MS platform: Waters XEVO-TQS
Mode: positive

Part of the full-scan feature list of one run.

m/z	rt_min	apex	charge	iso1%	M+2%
128.854	4.68	1.3e7	-	-	-
128.726	4.68	1.2e7	-	-	-
128.982	4.68	1.2e7	-	-	-
264.993	4.68	9.1e6	-	-	-
288.035	4.73	9.6e6	-	-	-
265.185	4.73	9.2e6	-	-	-
264.801	4.73	8.8e6	-	-	-
358.761	4.84	2.6e7	-	-	-
358.953	4.84	2.6e7	-	-	-
358.633	4.84	2.5e7	-	-	-
358.697	4.84	2.5e7	-	-	-
359.017	4.84	2.4e7	-	-	-
358.825	4.84	2.4e7	-	-	-
359.145	4.84	2.4e7	-	-	-
358.569	4.84	2.0e7	-	-	-
358.505	4.84	1.6e7	-	-	-
359.273	4.84	1.4e7	-	-	-
358.441	4.84	1.2e7	-	-	-
359.337	4.84	1.1e7	-	-	-
375.018	4.84	1.0e7	-	-	-
375.082	4.84	1.0e7	-	-	-
385.579	4.84	9.7e6	-	-	-
264.929	4.84	9.4e6	-	-	-
358.889	4.89	2.4e7	-	-	-
359.209	4.89	1.9e7	-	-	-
386.155	4.89	1.3e7	-	-	-
374.826	4.89	1.1e7	-	-	-
287.971	4.89	9.5e6	-	-	-
288.099	4.89	8.9e6	-	-	-
288.867	4.89	8.9e6	-	-	-
287.907	4.89	8.8e6	-	-	-
359.081	5.07	2.3e7	-	-	-
429.806	5.07	1.3e7	-	-	-
430.254	5.07	1.1e7	-	-	-
430.190	5.07	1.1e7	-	-	-
429.614	5.07	1.0e7	-	-	-
385.515	5.07	9.1e6	-	-	-
421.742	5.07	8.9e6	-	-	-
421.806	5.07	8.8e6	-	-	-
429.870	5.12	1.3e7	-	-	-
429.678	5.17	1.1e7	-	-	-
374.762	5.22	1.1e7	-	-	-
385.643	5.33	1.2e7	-	-	-
374.890	5.33	1.1e7	-	-	-
374.634	5.33	8.9e6	-	-	-
385.835	5.38	1.3e7	-	-	-
289.059	5.49	9.6e6	-	-	-
429.550	5.54	8.9e6	-	-	-
429.934	5.59	1.3e7	-	-	-
430.126	5.70	1.2e7	-	-	-
429.998	5.70	1.2e7	-	-	-
429.742	5.70	1.1e7	-	-	-
430.062	5.86	1.2e7	-	-	-
375.210	6.49	9.7e6	-	-	-
231.070	9.07	2.5e7	-	-	-
231.134	9.07	2.3e7	-	-	-
231.007	9.13	2.6e7	-	-	-
230.814	9.50	2.5e7	-	-	-
230.750	9.50	2.5e7	-	-	-
230.686	9.50	2.4e7	-	-	-
231.263	9.50	1.9e7	-	-	-
230.494	9.71	1.3e7	-	-	-
230.878	9.76	2.8e7	-	-	-
230.942	9.97	2.7e7	-	-	-
230.622	10.13	1.9e7	-	-	-
231.327	10.13	1.1e7	-	-	-
230.558	10.23	1.7e7	-	-	-
231.199	13.56	2.1e7	-	-	-
166.937	15.14	1.5e7	-	-	-
166.873	15.14	1.3e7	-	-	-
166.809	15.14	1.3e7	-	-	-
167.193	15.14	1.2e7	-	-	-
190.811	15.14	1.2e7	-	-	-
190.683	15.14	1.1e7	-	-	-
190.747	15.14	1.1e7	-	-	-
191.067	15.19	1.5e7	-	-	-
190.875	15.19	1.4e7	-	-	-
191.003	15.19	1.4e7	-	-	-
190.939	15.19	1.3e7	-	-	-
167.065	15.19	1.3e7	-	-	-
191.195	15.19	1.1e7	-	-	-
191.131	15.19	1.1e7	-	-	-
191.259	15.19	1.0e7	-	-	-
148.888	15.24	2.3e7	-	-	-
149.080	15.24	2.1e7	-	-	-
149.016	15.24	2.1e7	-	-	-
148.824	15.24	2.0e7	-	-	-
148.696	15.24	1.9e7	-	-	-
148.632	15.24	1.6e7	-	-	-
228.126	15.24	1.6e7	-	-	-
149.144	15.24	1.6e7	-	-	-
148.568	15.24	1.4e7	-	-	-
227.998	15.24	1.4e7	-	-	-
228.190	15.24	1.4e7	-	-	-
167.129	15.24	1.4e7	-	-	-
149.208	15.24	1.3e7	-	-	-
166.681	15.24	1.3e7	-	-	-
166.617	15.24	1.3e7	-	-	-
228.062	15.24	1.2e7	-	-	-
473.010	15.24	1.2e7	-	-	-
228.254	15.24	1.2e7	-	-	-
457.073	15.24	1.0e7	-	-	-
457.137	15.24	9.8e6	-	-	-
456.945	15.24	9.8e6	-	-	-
148.504	15.24	9.7e6	-	-	-
148.952	15.30	1.9e7	-	-	-
118.101	15.30	1.8e7	-	-	-
118.037	15.30	1.7e7	-	-	-
148.760	15.30	1.7e7	-	-	-
167.001	15.30	1.3e7	-	-	-
166.745	15.30	1.2e7	-	-	-
117.653	15.30	1.1e7	-	-	-
264.993	15.30	1.1e7	-	-	-
167.257	15.30	9.9e6	-	-	-
246.944	15.30	9.4e6	-	-	-
247.136	15.30	8.8e6	-	-	-
265.057	15.30	8.8e6	-	-	-
265.121	15.30	8.8e6	-	-	-
258.081	15.35	2.6e7	-	-	-
257.953	15.35	2.5e7	-	-	-
258.273	15.35	2.5e7	-	-	-
258.145	15.35	2.4e7	-	-	-
258.209	15.35	2.4e7	-	-	-
258.017	15.35	2.4e7	-	-	-
257.825	15.35	2.1e7	-	-	-
117.845	15.35	1.5e7	-	-	-
118.293	15.35	1.2e7	-	-	-
117.781	15.40	1.4e7	-	-	-
421.998	15.45	9.8e6	-	-	-
338.279	15.45	9.4e6	-	-	-
338.343	15.45	9.2e6	-	-	-
374.314	15.56	2.1e7	-	-	-
374.186	15.56	1.9e7	-	-	-
374.122	15.56	1.8e7	-	-	-
374.250	15.56	1.8e7	-	-	-
374.058	15.56	1.7e7	-	-	-
373.930	15.56	1.7e7	-	-	-
374.378	15.56	1.6e7	-	-	-
373.994	15.56	1.5e7	-	-	-
373.802	15.56	1.4e7	-	-	-
374.442	15.56	1.3e7	-	-	-
373.866	15.56	1.3e7	-	-	-
373.738	15.56	1.2e7	-	-	-
375.914	15.56	1.1e7	-	-	-
374.506	15.56	1.0e7	-	-	-
375.786	15.56	9.8e6	-	-	-
303.652	15.61	1.3e8	-	-	-
332.391	15.61	1.3e8	-	-	-
303.780	15.61	1.3e8	-	-	-
332.455	15.61	1.3e8	-	-	-
303.844	15.61	1.3e8	-	-	-
333.415	15.61	1.3e8	-	-	-
303.908	15.61	1.3e8	-	-	-
333.351	15.61	1.3e8	-	-	-
332.519	15.61	1.3e8	-	-	-
303.972	15.61	1.3e8	-	-	-
304.036	15.61	1.3e8	-	-	-
304.100	15.61	1.3e8	-	-	-
304.164	15.61	1.3e8	-	-	-
304.228	15.61	1.3e8	-	-	-
333.479	15.61	1.3e8	-	-	-
331.623	15.61	1.3e8	-	-	-
331.687	15.61	1.3e8	-	-	-
331.751	15.61	1.3e8	-	-	-
331.815	15.61	1.3e8	-	-	-
331.879	15.61	1.3e8	-	-	-
331.943	15.61	1.3e8	-	-	-
333.543	15.61	1.3e8	-	-	-
332.775	15.61	1.3e8	-	-	-
304.996	15.61	1.3e8	-	-	-
304.356	15.61	1.3e8	-	-	-
332.647	15.61	1.3e8	-	-	-
333.159	15.61	1.3e8	-	-	-
304.932	15.61	1.3e8	-	-	-
333.223	15.61	1.3e8	-	-	-
305.060	15.61	1.3e8	-	-	-
304.420	15.61	1.3e8	-	-	-
332.903	15.61	1.3e8	-	-	-
333.287	15.61	1.3e8	-	-	-
332.839	15.61	1.3e8	-	-	-
332.711	15.61	1.3e8	-	-	-
333.031	15.61	1.3e8	-	-	-
305.380	15.61	1.3e8	-	-	-
332.967	15.61	1.3e8	-	-	-
305.316	15.61	1.3e8	-	-	-
333.095	15.61	1.3e8	-	-	-
305.188	15.61	1.3e8	-	-	-
305.124	15.61	1.3e8	-	-	-
332.583	15.61	1.3e8	-	-	-
304.292	15.61	1.3e8	-	-	-
304.868	15.61	1.3e8	-	-	-
304.612	15.61	1.3e8	-	-	-
304.804	15.61	1.3e8	-	-	-
305.444	15.61	1.3e8	-	-	-
304.740	15.61	1.3e8	-	-	-
304.676	15.61	1.2e8	-	-	-
333.671	15.61	1.2e8	-	-	-
305.508	15.61	1.0e8	-	-	-
334.247	15.61	9.6e7	-	-	-
334.119	15.61	9.6e7	-	-	-
333.735	15.61	9.4e7	-	-	-
334.055	15.61	9.3e7	-	-	-
334.183	15.61	9.2e7	-	-	-
333.991	15.61	9.1e7	-	-	-
333.799	15.61	8.8e7	-	-	-
334.311	15.61	8.7e7	-	-	-
334.439	15.61	8.6e7	-	-	-
333.927	15.61	8.4e7	-	-	-
334.375	15.61	8.4e7	-	-	-
303.588	15.61	8.4e7	-	-	-
333.863	15.61	7.9e7	-	-	-
305.572	15.61	5.8e7	-	-	-
334.503	15.61	5.6e7	-	-	-
331.559	15.61	5.1e7	-	-	-
348.072	15.61	3.9e7	-	-	-
334.567	15.61	3.9e7	-	-	-
348.264	15.61	3.8e7	-	-	-
348.200	15.61	3.7e7	-	-	-
348.136	15.61	3.7e7	-	-	-
348.328	15.61	3.7e7	-	-	-
347.880	15.61	3.5e7	-	-	-
347.944	15.61	3.5e7	-	-	-
305.636	15.61	3.4e7	-	-	-
348.392	15.61	3.4e7	-	-	-
346.216	15.61	3.3e7	-	-	-
348.008	15.61	3.2e7	-	-	-
346.088	15.61	3.1e7	-	-	-
345.960	15.61	3.1e7	-	-	-
346.152	15.61	3.1e7	-	-	-
346.280	15.61	3.1e7	-	-	-
346.344	15.61	3.0e7	-	-	-
346.024	15.61	3.0e7	-	-	-
347.816	15.61	2.9e7	-	-	-
345.896	15.61	2.9e7	-	-	-
306.276	15.61	2.8e7	-	-	-
305.701	15.61	2.7e7	-	-	-
346.408	15.61	2.4e7	-	-	-
306.148	15.61	2.4e7	-	-	-
348.456	15.61	2.4e7	-	-	-
306.084	15.61	2.4e7	-	-	-
306.341	15.61	2.4e7	-	-	-
345.832	15.61	2.4e7	-	-	-
347.752	15.61	2.3e7	-	-	-
345.768	15.61	2.3e7	-	-	-
306.213	15.61	2.3e7	-	-	-
305.764	15.61	2.3e7	-	-	-
305.956	15.61	2.2e7	-	-	-
240.351	15.61	2.2e7	-	-	-
240.223	15.61	2.1e7	-	-	-
306.021	15.61	2.1e7	-	-	-
240.287	15.61	2.1e7	-	-	-
239.903	15.61	2.1e7	-	-	-
306.405	15.61	2.1e7	-	-	-
305.893	15.61	2.1e7	-	-	-
334.631	15.61	2.0e7	-	-	-
240.159	15.61	2.0e7	-	-	-
240.095	15.61	2.0e7	-	-	-
240.031	15.61	2.0e7	-	-	-
346.472	15.61	2.0e7	-	-	-
239.839	15.61	1.8e7	-	-	-
305.828	15.61	1.8e7	-	-	-
240.415	15.61	1.7e7	-	-	-
345.704	15.61	1.6e7	-	-	-
347.688	15.61	1.6e7	-	-	-
348.520	15.61	1.5e7	-	-	-
306.469	15.61	1.5e7	-	-	-
346.536	15.61	1.3e7	-	-	-
376.042	15.61	1.3e7	-	-	-
240.479	15.61	1.3e7	-	-	-
375.978	15.61	1.2e7	-	-	-
376.170	15.61	1.2e7	-	-	-
345.640	15.61	1.2e7	-	-	-
326.118	15.61	1.2e7	-	-	-
326.310	15.61	1.1e7	-	-	-
348.584	15.61	1.0e7	-	-	-
306.533	15.61	1.0e7	-	-	-
326.182	15.61	1.0e7	-	-	-
375.850	15.61	9.8e6	-	-	-
376.106	15.61	9.6e6	-	-	-
349.160	15.61	9.5e6	-	-	-
239.711	15.61	9.4e6	-	-	-
348.968	15.61	9.3e6	-	-	-
212.189	15.61	9.1e6	-	-	-
334.823	15.61	9.0e6	-	-	-
348.840	15.61	8.8e6	-	-	-
303.716	15.66	1.3e8	-	-	-
360.553	15.66	1.3e8	-	-	-
360.489	15.66	1.3e8	-	-	-
360.425	15.66	1.3e8	-	-	-
360.297	15.66	1.3e8	-	-	-
360.233	15.66	1.3e8	-	-	-
360.169	15.66	1.3e8	-	-	-
360.105	15.66	1.3e8	-	-	-
360.041	15.66	1.3e8	-	-	-
333.607	15.66	1.3e8	-	-	-
360.361	15.66	1.3e8	-	-	-
304.484	15.66	1.3e8	-	-	-
304.548	15.66	1.3e8	-	-	-
359.977	15.66	1.3e8	-	-	-
359.913	15.66	1.3e8	-	-	-
305.252	15.66	1.3e8	-	-	-
359.849	15.66	1.3e8	-	-	-
359.785	15.66	1.3e8	-	-	-
359.721	15.66	1.3e8	-	-	-
361.129	15.66	1.1e8	-	-	-
361.193	15.66	1.1e8	-	-	-
361.065	15.66	1.1e8	-	-	-
361.257	15.66	1.0e8	-	-	-
361.321	15.66	1.0e8	-	-	-
361.001	15.66	9.7e7	-	-	-
361.385	15.66	9.4e7	-	-	-
360.937	15.66	9.0e7	-	-	-
359.657	15.66	9.0e7	-	-	-
360.873	15.66	8.8e7	-	-	-
360.809	15.66	8.5e7	-	-	-
361.449	15.66	8.2e7	-	-	-
360.745	15.66	8.1e7	-	-	-
360.681	15.66	7.7e7	-	-	-
361.513	15.66	6.2e7	-	-	-
361.705	15.66	2.4e7	-	-	-
362.089	15.66	2.1e7	-	-	-
361.769	15.66	2.0e7	-	-	-
362.153	15.66	2.0e7	-	-	-
362.281	15.66	1.9e7	-	-	-
362.217	15.66	1.9e7	-	-	-
362.025	15.66	1.9e7	-	-	-
362.345	15.66	1.8e7	-	-	-
359.593	15.66	1.8e7	-	-	-
239.967	15.66	1.8e7	-	-	-
362.409	15.66	1.7e7	-	-	-
361.833	15.66	1.7e7	-	-	-
361.961	15.66	1.7e7	-	-	-
361.897	15.66	1.6e7	-	-	-
362.473	15.66	1.4e7	-	-	-
362.537	15.66	1.1e7	-	-	-
334.695	15.66	1.0e7	-	-	-
59.153	15.66	9.3e6	-	-	-
326.054	15.66	8.9e6	-	-	-
326.246	15.66	8.8e6	-	-	-
360.617	15.72	1.0e8	-	-	-
361.577	15.72	4.6e7	-	-	-
361.641	15.72	2.8e7	-	-	-
721.414	15.77	1.1e7	-	-	-
721.158	15.77	1.1e7	-	-	-
58.961	15.77	8.8e6	-	-	-
721.222	15.84	1.6e7	-	-	-
721.286	15.84	1.3e7	-	-	-
721.350	15.84	1.2e7	-	-	-
720.902	15.84	1.1e7	-	-	-
721.030	15.84	1.0e7	-	-	-
720.966	15.84	9.7e6	-	-	-
720.838	15.84	9.5e6	-	-	-
59.025	15.89	8.8e6	-	-	-
179.098	16.00	1.2e7	-	-	-
117.973	16.05	1.7e7	-	-	-
178.842	16.05	1.3e7	-	-	-
178.906	16.05	1.2e7	-	-	-
182.235	16.11	2.6e7	-	-	-
182.299	16.11	2.5e7	-	-	-
182.171	16.11	2.4e7	-	-	-
182.107	16.11	2.1e7	-	-	-
182.363	16.11	2.0e7	-	-	-
181.787	16.11	1.9e7	-	-	-
181.915	16.11	1.8e7	-	-	-
181.659	16.11	1.4e7	-	-	-
178.970	16.11	1.3e7	-	-	-
179.226	16.11	1.1e7	-	-	-
181.979	16.16	2.6e7	-	-	-
181.851	16.16	1.8e7	-	-	-
182.043	16.16	1.8e7	-	-	-
181.723	16.16	1.4e7	-	-	-
182.427	16.16	1.1e7	-	-	-
422.062	16.16	9.8e6	-	-	-
422.126	16.16	9.1e6	-	-	-
178.778	16.21	1.2e7	-	-	-
179.162	16.26	1.1e7	-	-	-
177.626	16.47	1.5e7	-	-	-
178.586	16.47	9.4e6	-	-	-
178.074	16.53	2.0e7	-	-	-
177.882	16.53	1.9e7	-	-	-
177.690	16.53	1.5e7	-	-	-
178.714	16.63	1.1e7	-	-	-
177.946	16.95	1.8e7	-	-	-
178.266	16.95	1.8e7	-	-	-
178.010	16.95	1.8e7	-	-	-
177.818	16.95	1.8e7	-	-	-
177.754	16.95	1.6e7	-	-	-
179.034	16.95	1.3e7	-	-	-
178.330	16.95	1.2e7	-	-	-
178.650	16.95	1.1e7	-	-	-
178.138	17.00	2.1e7	-	-	-
178.202	17.00	1.7e7	-	-	-
810.381	17.05	1.1e7	-	-	-
810.317	17.05	1.1e7	-	-	-
810.509	17.05	9.5e6	-	-	-
385.963	17.05	9.2e6	-	-	-
810.253	17.05	9.1e6	-	-	-
336.807	17.11	9.6e6	-	-	-
345.704	17.16	1.4e7	-	-	-
824.270	17.16	1.0e7	-	-	-
